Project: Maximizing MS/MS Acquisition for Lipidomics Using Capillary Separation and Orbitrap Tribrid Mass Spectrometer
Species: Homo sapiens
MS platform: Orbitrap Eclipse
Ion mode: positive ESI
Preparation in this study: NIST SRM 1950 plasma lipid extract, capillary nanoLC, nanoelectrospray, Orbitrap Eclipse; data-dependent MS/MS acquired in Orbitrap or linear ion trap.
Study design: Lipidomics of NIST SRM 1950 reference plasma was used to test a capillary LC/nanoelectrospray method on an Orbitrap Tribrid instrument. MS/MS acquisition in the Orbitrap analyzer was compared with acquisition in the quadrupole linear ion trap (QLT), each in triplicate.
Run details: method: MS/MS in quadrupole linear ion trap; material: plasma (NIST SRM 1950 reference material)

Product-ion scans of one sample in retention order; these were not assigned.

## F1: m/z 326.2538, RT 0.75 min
56.9720 (rel. int. 5229)
58.9511 (rel. int. 9999)
71.0650 (rel. int. 2827)
85.0640 (rel. int. 1185)
87.9561 (rel. int. 787)
89.0890 (rel. int. 1028)
116.8911 (rel. int. 1680)
120.9800 (rel. int. 1572)
138.9191 (rel. int. 991)
175.0390 (rel. int. 786)
183.0360 (rel. int. 767)
226.0370 (rel. int. 834)
308.0691 (rel. int. 768)
309.2220 (rel. int. 1404)

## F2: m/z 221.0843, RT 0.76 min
56.9201 (rel. int. 427)
72.9861 (rel. int. 1564)
74.9970 (rel. int. 627)
91.0621 (rel. int. 1456)
93.0110 (rel. int. 1104)
121.0460 (rel. int. 405)
148.9001 (rel. int. 9999)
177.0510 (rel. int. 562)
205.1290 (rel. int. 493)
209.0181 (rel. int. 604)

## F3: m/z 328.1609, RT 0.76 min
57.0141 (rel. int. 491)
72.9130 (rel. int. 690)
84.9340 (rel. int. 490)
91.0891 (rel. int. 838)
98.9501 (rel. int. 1443)
111.0800 (rel. int. 458)
221.1021 (rel. int. 8095)
225.0230 (rel. int. 2842)
233.9990 (rel. int. 529)
238.2781 (rel. int. 426)
239.0961 (rel. int. 9999)
252.0410 (rel. int. 406)

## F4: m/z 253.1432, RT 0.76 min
56.9260 (rel. int. 7260)
69.0620 (rel. int. 2190)
81.0001 (rel. int. 3367)
95.0881 (rel. int. 4983)
96.9881 (rel. int. 3080)
99.0310 (rel. int. 9107)
107.0550 (rel. int. 2426)
109.0191 (rel. int. 3428)
111.0361 (rel. int. 2363)
123.0550 (rel. int. 5144)
141.0510 (rel. int. 8306)
179.0320 (rel. int. 2997)
197.0551 (rel. int. 9999)
228.9670 (rel. int. 2083)

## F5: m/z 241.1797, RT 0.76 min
54.9620 (rel. int. 4258)
56.9411 (rel. int. 9999)
69.0640 (rel. int. 6117)
71.0280 (rel. int. 3219)
83.0910 (rel. int. 7123)
85.0770 (rel. int. 3718)
93.0620 (rel. int. 3229)
97.1030 (rel. int. 3944)
104.9921 (rel. int. 3587)
109.1221 (rel. int. 4096)
135.0850 (rel. int. 3495)
181.0330 (rel. int. 3826)
185.1690 (rel. int. 3225)
223.0980 (rel. int. 8661)

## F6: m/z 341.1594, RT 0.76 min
55.0140 (rel. int. 1293)
71.0500 (rel. int. 1587)
72.9291 (rel. int. 8915)
74.0150 (rel. int. 3650)
88.0671 (rel. int. 1236)
91.0391 (rel. int. 9999)
92.0981 (rel. int. 4045)
99.1330 (rel. int. 8285)
100.0341 (rel. int. 4650)
111.1110 (rel. int. 970)
286.1670 (rel. int. 920)
313.7950 (rel. int. 1006)
323.9950 (rel. int. 1482)
326.0130 (rel. int. 4733)

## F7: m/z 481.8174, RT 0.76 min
340.7990 (rel. int. 4523)
346.8800 (rel. int. 4758)
356.0560 (rel. int. 8837)
358.9080 (rel. int. 3977)
371.1671 (rel. int. 4267)
398.2190 (rel. int. 4689)
398.7140 (rel. int. 3986)
408.9010 (rel. int. 8539)
423.8801 (rel. int. 3933)
427.0840 (rel. int. 4597)
438.7391 (rel. int. 9999)
447.0251 (rel. int. 6435)
462.8440 (rel. int. 4189)
465.0450 (rel. int. 8842)

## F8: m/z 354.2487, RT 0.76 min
57.0790 (rel. int. 1916)
59.0230 (rel. int. 4814)
83.0570 (rel. int. 1083)
84.0200 (rel. int. 1156)
84.9480 (rel. int. 1092)
86.9190 (rel. int. 9999)
88.0860 (rel. int. 1238)
100.9671 (rel. int. 1731)
103.0720 (rel. int. 4038)
117.0311 (rel. int. 1088)
225.0231 (rel. int. 1843)
309.0640 (rel. int. 989)
336.0200 (rel. int. 1394)
337.2500 (rel. int. 1104)

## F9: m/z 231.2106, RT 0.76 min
56.9790 (rel. int. 4082)
68.9681 (rel. int. 3703)
95.1341 (rel. int. 3551)
109.0330 (rel. int. 5342)
119.1350 (rel. int. 4352)
121.0400 (rel. int. 5836)
132.9951 (rel. int. 4938)
144.0030 (rel. int. 3953)
147.0160 (rel. int. 3736)
157.0980 (rel. int. 5070)
161.1220 (rel. int. 3812)
175.1760 (rel. int. 4670)
189.0300 (rel. int. 4983)
213.1370 (rel. int. 9999)

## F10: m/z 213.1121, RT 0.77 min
57.0110 (rel. int. 2820)
69.0730 (rel. int. 953)
69.9690 (rel. int. 1056)
71.0680 (rel. int. 920)
77.0441 (rel. int. 1141)
88.0541 (rel. int. 2197)
95.0980 (rel. int. 9999)
96.9850 (rel. int. 988)
104.9690 (rel. int. 863)
114.0431 (rel. int. 961)
141.0020 (rel. int. 8188)
158.0281 (rel. int. 2162)
186.1750 (rel. int. 1627)
196.1290 (rel. int. 1498)

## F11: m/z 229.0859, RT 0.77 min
57.0370 (rel. int. 727)
69.0890 (rel. int. 2815)
83.0960 (rel. int. 1257)
87.9770 (rel. int. 1137)
95.0940 (rel. int. 1291)
100.0620 (rel. int. 9999)
105.0210 (rel. int. 776)
108.0331 (rel. int. 6620)
109.1050 (rel. int. 863)
114.0720 (rel. int. 1979)
115.1140 (rel. int. 951)
150.9890 (rel. int. 1024)
183.0980 (rel. int. 824)
229.0860 (rel. int. 8637)

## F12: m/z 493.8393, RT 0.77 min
90.8690 (rel. int. 5445)
263.7860 (rel. int. 5561)
304.7970 (rel. int. 5820)
334.2811 (rel. int. 4411)
346.3090 (rel. int. 3929)
352.9030 (rel. int. 5856)
387.0700 (rel. int. 6016)
409.3180 (rel. int. 6056)
420.2271 (rel. int. 6382)
426.0561 (rel. int. 4678)
440.0331 (rel. int. 4567)
465.7060 (rel. int. 9999)
475.6690 (rel. int. 6801)
478.9420 (rel. int. 4585)

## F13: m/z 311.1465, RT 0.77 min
57.0160 (rel. int. 574)
71.0091 (rel. int. 434)
73.0581 (rel. int. 1853)
90.9340 (rel. int. 1440)
221.0860 (rel. int. 7177)
224.9940 (rel. int. 2964)
226.8950 (rel. int. 750)
238.9890 (rel. int. 9999)

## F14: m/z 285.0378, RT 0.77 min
54.9420 (rel. int. 2492)
69.0240 (rel. int. 6371)
98.9321 (rel. int. 9999)
111.0370 (rel. int. 6742)
125.1380 (rel. int. 2339)
133.0681 (rel. int. 2130)
145.0910 (rel. int. 2010)
160.9500 (rel. int. 3811)
161.8741 (rel. int. 3235)
187.0561 (rel. int. 2235)
227.2131 (rel. int. 2149)
240.9890 (rel. int. 2472)
269.0070 (rel. int. 3506)
270.9241 (rel. int. 2312)

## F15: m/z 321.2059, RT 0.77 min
73.0190 (rel. int. 1200)
94.9921 (rel. int. 1418)
98.9861 (rel. int. 9999)
121.0530 (rel. int. 2920)
122.8910 (rel. int. 994)
133.1061 (rel. int. 1918)
149.1670 (rel. int. 3746)
161.0651 (rel. int. 1586)
169.0131 (rel. int. 992)
227.0070 (rel. int. 1636)
233.1701 (rel. int. 1020)
247.1801 (rel. int. 1277)
275.1601 (rel. int. 1268)
303.0970 (rel. int. 1112)

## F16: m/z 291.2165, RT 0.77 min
57.0150 (rel. int. 9999)
73.9591 (rel. int. 4196)
82.0241 (rel. int. 4248)
83.0860 (rel. int. 3916)
95.0730 (rel. int. 8110)
97.0310 (rel. int. 4677)
123.0561 (rel. int. 3816)
143.1020 (rel. int. 4865)
148.8610 (rel. int. 4707)
153.0010 (rel. int. 3969)
186.0650 (rel. int. 4543)
246.2371 (rel. int. 7187)
257.1120 (rel. int. 4843)
274.2030 (rel. int. 4848)

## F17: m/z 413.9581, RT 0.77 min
64.8910 (rel. int. 5085)
128.9460 (rel. int. 5850)
184.0870 (rel. int. 6850)
272.1151 (rel. int. 5541)
299.3000 (rel. int. 4590)
301.9810 (rel. int. 5510)
320.9040 (rel. int. 5118)
325.1001 (rel. int. 6159)
329.1341 (rel. int. 9999)
347.1360 (rel. int. 5087)
351.9401 (rel. int. 8046)
369.7600 (rel. int. 5314)
386.0410 (rel. int. 5417)
396.0360 (rel. int. 8535)

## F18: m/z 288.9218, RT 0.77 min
54.9410 (rel. int. 1395)
56.9790 (rel. int. 2451)
64.9181 (rel. int. 1471)
88.9640 (rel. int. 1274)
91.0870 (rel. int. 1791)
95.0140 (rel. int. 1518)
99.1110 (rel. int. 9999)
109.0320 (rel. int. 1446)
123.1530 (rel. int. 2367)
145.0690 (rel. int. 1283)
161.0660 (rel. int. 2037)
174.9950 (rel. int. 1864)
229.1100 (rel. int. 6855)
271.1120 (rel. int. 6030)

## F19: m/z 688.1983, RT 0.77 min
91.0671 (rel. int. 4112)
149.1090 (rel. int. 3290)
239.9530 (rel. int. 4097)
341.9880 (rel. int. 3594)
355.3980 (rel. int. 4245)
357.0140 (rel. int. 7021)
360.9390 (rel. int. 6158)
361.8380 (rel. int. 9999)
431.1340 (rel. int. 6602)
433.0060 (rel. int. 5891)
439.5080 (rel. int. 3265)
479.9631 (rel. int. 5819)
600.8720 (rel. int. 3409)
638.0950 (rel. int. 3357)

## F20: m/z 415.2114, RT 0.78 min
73.0030 (rel. int. 1399)
91.0340 (rel. int. 2135)
119.0601 (rel. int. 9999)
344.9670 (rel. int. 3640)

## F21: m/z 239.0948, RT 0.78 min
44.9570 (rel. int. 2956)
56.9260 (rel. int. 1571)
72.9111 (rel. int. 2435)
89.0220 (rel. int. 2475)
91.0041 (rel. int. 3413)
92.0200 (rel. int. 2167)
94.9880 (rel. int. 2012)
96.9651 (rel. int. 2138)
105.0750 (rel. int. 1383)
121.1220 (rel. int. 1422)
150.0281 (rel. int. 1809)
158.0511 (rel. int. 2237)
212.1500 (rel. int. 1257)
222.0820 (rel. int. 9999)

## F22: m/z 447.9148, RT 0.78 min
72.9270 (rel. int. 2012)
99.0230 (rel. int. 6923)
149.0620 (rel. int. 1003)
208.9500 (rel. int. 4240)
210.7920 (rel. int. 921)
321.0070 (rel. int. 2431)
326.7590 (rel. int. 1036)
342.1021 (rel. int. 914)
342.9460 (rel. int. 1175)
360.0061 (rel. int. 1387)
360.9230 (rel. int. 2103)
361.3010 (rel. int. 1416)
361.9220 (rel. int. 9999)
413.0220 (rel. int. 1431)

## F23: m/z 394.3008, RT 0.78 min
70.9040 (rel. int. 2643)
98.9940 (rel. int. 2802)
113.9490 (rel. int. 3544)
142.1191 (rel. int. 4930)
148.8960 (rel. int. 9999)
151.0700 (rel. int. 9574)
161.9240 (rel. int. 3692)
166.9210 (rel. int. 2939)
200.1220 (rel. int. 2484)
245.2450 (rel. int. 2694)
251.1340 (rel. int. 3934)
266.8751 (rel. int. 2668)
305.2131 (rel. int. 4759)
376.3811 (rel. int. 6335)

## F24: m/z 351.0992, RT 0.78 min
56.9430 (rel. int. 1792)
59.0420 (rel. int. 944)
64.9841 (rel. int. 1462)
101.0910 (rel. int. 9999)
109.1430 (rel. int. 952)
134.9020 (rel. int. 834)
164.1021 (rel. int. 748)
227.9830 (rel. int. 8105)
276.9901 (rel. int. 1052)
281.1351 (rel. int. 818)
291.2141 (rel. int. 1503)
307.0361 (rel. int. 1931)
309.1460 (rel. int. 732)
333.3500 (rel. int. 1154)

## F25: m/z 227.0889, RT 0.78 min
54.9141 (rel. int. 9999)
72.9990 (rel. int. 2038)
83.0201 (rel. int. 5009)
121.0950 (rel. int. 425)
209.1390 (rel. int. 799)

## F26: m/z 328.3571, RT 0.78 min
56.9420 (rel. int. 939)
71.0510 (rel. int. 562)
73.0420 (rel. int. 1338)
85.0470 (rel. int. 447)
91.0970 (rel. int. 611)
99.0080 (rel. int. 762)
111.0101 (rel. int. 520)
152.9881 (rel. int. 549)
221.0600 (rel. int. 7255)
224.9890 (rel. int. 2693)
226.9420 (rel. int. 582)
233.9240 (rel. int. 427)
238.9640 (rel. int. 9999)
250.9850 (rel. int. 496)

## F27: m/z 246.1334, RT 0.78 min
54.9990 (rel. int. 1012)
69.0100 (rel. int. 7353)
82.9870 (rel. int. 2115)
99.0100 (rel. int. 1267)
109.0781 (rel. int. 1550)
111.0100 (rel. int. 975)
113.9640 (rel. int. 923)
115.0540 (rel. int. 9999)
118.9241 (rel. int. 1097)
134.0111 (rel. int. 1031)
146.9650 (rel. int. 1240)
161.9581 (rel. int. 3571)
203.9851 (rel. int. 1058)
217.8541 (rel. int. 1484)

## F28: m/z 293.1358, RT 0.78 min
56.9990 (rel. int. 867)
58.9640 (rel. int. 1932)
71.0951 (rel. int. 467)
100.9970 (rel. int. 9999)
107.1390 (rel. int. 524)
109.0680 (rel. int. 549)
123.0070 (rel. int. 1361)
138.9561 (rel. int. 579)
148.9980 (rel. int. 1918)
209.2650 (rel. int. 521)
232.9400 (rel. int. 585)
236.7750 (rel. int. 451)
237.1890 (rel. int. 542)
275.1540 (rel. int. 808)

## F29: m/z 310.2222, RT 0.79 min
56.9250 (rel. int. 1893)
59.0010 (rel. int. 5034)
87.8981 (rel. int. 550)
97.0860 (rel. int. 818)
101.0551 (rel. int. 9999)
110.1461 (rel. int. 622)
123.0421 (rel. int. 768)
149.0811 (rel. int. 623)
153.0601 (rel. int. 598)
210.1370 (rel. int. 438)
228.2050 (rel. int. 743)
233.0600 (rel. int. 445)
265.0880 (rel. int. 729)
291.0891 (rel. int. 532)

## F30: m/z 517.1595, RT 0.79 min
73.0600 (rel. int. 1533)
91.0170 (rel. int. 1322)
221.0990 (rel. int. 9999)
224.9570 (rel. int. 7651)
238.2281 (rel. int. 1575)
238.7310 (rel. int. 1273)
239.0790 (rel. int. 9203)
255.0330 (rel. int. 1177)
285.2480 (rel. int. 1096)
294.9910 (rel. int. 2131)
296.1121 (rel. int. 1098)
359.0721 (rel. int. 3750)
449.3681 (rel. int. 1057)
499.1741 (rel. int. 1712)
